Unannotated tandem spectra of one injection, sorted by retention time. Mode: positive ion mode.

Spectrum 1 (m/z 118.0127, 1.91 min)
strong (>30%): 94.9953 104.0036 113.0079
medium (5-30%): 76.9926 85.9899 92.0556 95.9961 97.0005
weak (<5%): 90.9528 114.9680

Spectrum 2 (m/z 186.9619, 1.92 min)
strong (>30%): 84.9669 100.9507 133.9849 142.9915
medium (5-30%): 78.9934 85.9761 90.9519 97.9772 118.9470 118.9729 134.9532 136.9578 152.9563 170.9683

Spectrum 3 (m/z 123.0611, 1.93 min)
strong (>30%): 123.0614
medium (5-30%): 75.0164 80.0503 83.0677 84.9668 94.9956 96.0523 97.0141 99.0041 103.9855 104.0068 105.0211 115.9757

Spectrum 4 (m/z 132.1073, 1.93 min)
strong (>30%): 84.9669
medium (5-30%): 85.9925 86.1026 90.9108 94.9989 97.0000 102.9762 104.0017 106.9674 115.0122 124.9796
weak (<5%): 85.9725 115.9753 120.9850

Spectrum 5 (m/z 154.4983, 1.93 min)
strong (>30%): 104.0042 133.9862 142.9888
medium (5-30%): 78.9902 97.0024 105.0079 106.0021 106.9715 124.9786 133.9382 134.9486 135.0020 143.9921 152.9550

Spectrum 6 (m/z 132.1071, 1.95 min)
strong (>30%): 84.9666
medium (5-30%): 86.1035 102.9776 104.0070
weak (<5%): 113.0065 115.0165

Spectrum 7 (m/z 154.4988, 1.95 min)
strong (>30%): 133.9847 142.9901
medium (5-30%): 88.0052 93.0196 93.9958 97.0033 99.0129 104.0043 106.9668 111.9693 115.0098 124.9802 143.9895 152.9566

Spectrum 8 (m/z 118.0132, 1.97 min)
strong (>30%): 104.0026
medium (5-30%): 85.9927 94.9978 97.0028 103.0578 105.9997
weak (<5%): 100.0793 113.0098

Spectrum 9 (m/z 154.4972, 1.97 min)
strong (>30%): 133.9846 142.9891
medium (5-30%): 79.0058 89.0004 93.0270 94.9993 97.0010 104.0027 106.9708 107.0700 108.0887 124.9812 134.9457 151.9963

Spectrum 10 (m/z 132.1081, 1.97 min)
strong (>30%): 84.9666
medium (5-30%): 84.9276 86.1016 97.0014 100.9533 102.9153 102.9752 104.0020 112.9727 124.9781
weak (<5%): 86.9743 94.9910 99.0094 122.0222

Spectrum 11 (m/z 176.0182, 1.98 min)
strong (>30%): 84.9661 97.0029 97.0139 125.0090 138.9567 144.9849 156.9661 170.9693
medium (5-30%): 88.9920 120.9798 139.9532 140.9641 142.9916 152.9581

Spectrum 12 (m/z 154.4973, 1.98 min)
strong (>30%): 133.9857 142.9902
medium (5-30%): 93.0392 94.9992 97.0121 104.0021 106.9713 124.9806 126.0991 127.0422 132.9613 134.1302 134.9509 140.1055

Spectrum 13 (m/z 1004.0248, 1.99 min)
strong (>30%): 84.0874
medium (5-30%): 84.9659 85.0902 352.9804 694.0305 943.9850
weak (<5%): 86.1021 151.9423 358.8687 658.4678 856.5610 944.9851 962.5996 1001.9584

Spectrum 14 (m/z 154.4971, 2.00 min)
strong (>30%): 133.9858 142.9894
medium (5-30%): 78.9916 94.9973 104.0041 106.9711 115.9741 124.9798 134.9470 143.9899 152.9599
weak (<5%): 86.0111 107.0746 146.9757

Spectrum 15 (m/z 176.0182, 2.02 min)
strong (>30%): 84.9671 156.9705
medium (5-30%): 79.0079 88.9988 90.9560 97.0169 102.9759 122.0232 125.0061 133.9861 140.9648 142.9908 143.9880 170.9732

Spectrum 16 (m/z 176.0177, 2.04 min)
strong (>30%): 84.9668 102.9769 156.9668
medium (5-30%): 79.0044 88.9607 97.0134 106.9984 114.9754 125.0104 125.9887 138.9551 152.9564 158.9749 164.9923

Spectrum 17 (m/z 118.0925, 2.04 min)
strong (>30%): 104.0027
medium (5-30%): 76.9371 84.9664 85.9938 89.9468 94.9981 95.9954 97.0027 106.0001 118.0918

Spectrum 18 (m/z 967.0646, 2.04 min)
strong (>30%): 922.0079
medium (5-30%): 175.9979 247.9364 320.9224 339.9448 449.9532 453.9557 543.9627 545.9677 678.0113 790.0070 921.9265 923.0100 924.0195

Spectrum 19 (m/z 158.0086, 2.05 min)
strong (>30%): 133.9858 142.9904
medium (5-30%): 90.9546 97.0150 104.0023 124.9806 134.9856
weak (<5%): 106.9965 115.9755 143.9884

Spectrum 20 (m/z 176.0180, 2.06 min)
strong (>30%): 84.9663 156.9797 158.9694
medium (5-30%): 79.0058 88.9584 97.0006 97.0141 120.9877 125.0064 135.9815 138.9655 144.9903 165.0126 170.9652

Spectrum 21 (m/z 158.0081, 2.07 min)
strong (>30%): 133.9850 142.9910
medium (5-30%): 79.0049 97.0031 104.0020 106.9702 106.9985 113.0098 115.9759 124.9797 125.0103 134.9461 143.9892 152.9584

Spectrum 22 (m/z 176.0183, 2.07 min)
strong (>30%): 84.9670 156.9663
medium (5-30%): 78.9943 88.9615 96.9986 102.9800 115.0129 125.0113 134.9975 138.9584 140.9612 155.9786 158.9746 172.9721

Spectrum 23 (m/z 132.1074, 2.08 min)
strong (>30%): 84.9670
medium (5-30%): 86.1039 94.9914 100.9529 102.9748 103.9861 105.0094 112.9696 113.9740 120.9896
weak (<5%): 87.0030 97.9649 104.0029 115.9746

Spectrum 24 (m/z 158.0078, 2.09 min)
strong (>30%): 133.9860 142.9897
medium (5-30%): 79.0045 97.0145 104.0023 106.9981 124.9789 143.9912
weak (<5%): 151.9944

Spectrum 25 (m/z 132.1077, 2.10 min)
strong (>30%): 84.9685 86.1040 104.0024
medium (5-30%): 76.9883 82.0235 85.9893 90.9531 94.9974 102.9756 105.0073 111.0100 113.0080 119.9663 120.9845

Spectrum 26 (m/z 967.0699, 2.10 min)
strong (>30%): 922.0121 923.0157
medium (5-30%): 247.9351 319.9332 321.9355 341.9303 519.7966 565.9583 566.9162 609.6821 677.9671 678.0177 789.9843 924.0224

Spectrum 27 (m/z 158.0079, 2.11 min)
strong (>30%): 133.9854 142.9901
medium (5-30%): 79.0049 94.9991 97.0064 104.0018 106.9973 113.0073 115.9752 124.9803 134.9479 143.9893 152.9544
weak (<5%): 134.9889

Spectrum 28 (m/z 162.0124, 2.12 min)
strong (>30%): 84.9674 133.9862 142.9897
medium (5-30%): 78.9917 90.9531 97.9986 102.9415 103.9996 104.9995 117.0030 124.9805 137.9810 151.9949 154.9641

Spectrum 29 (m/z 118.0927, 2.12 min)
strong (>30%): 104.0029 118.0931
medium (5-30%): 76.9870 85.9939 94.9985 97.0018
weak (<5%): 74.9600 113.0092

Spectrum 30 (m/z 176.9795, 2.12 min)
strong (>30%): 84.9676 174.9854
medium (5-30%): 79.0049 88.9594 97.0150 122.9566 125.0227 136.9901 140.9644 148.9834 157.9656 158.9757 170.9721 171.9831

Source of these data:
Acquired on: impact
Method: organic extract, LC-MS positive
Run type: pooled QC
Dataset: Leishmania major ear infection Apr 2017
Tags: cutaneous leishmaniasis, ear
Accession: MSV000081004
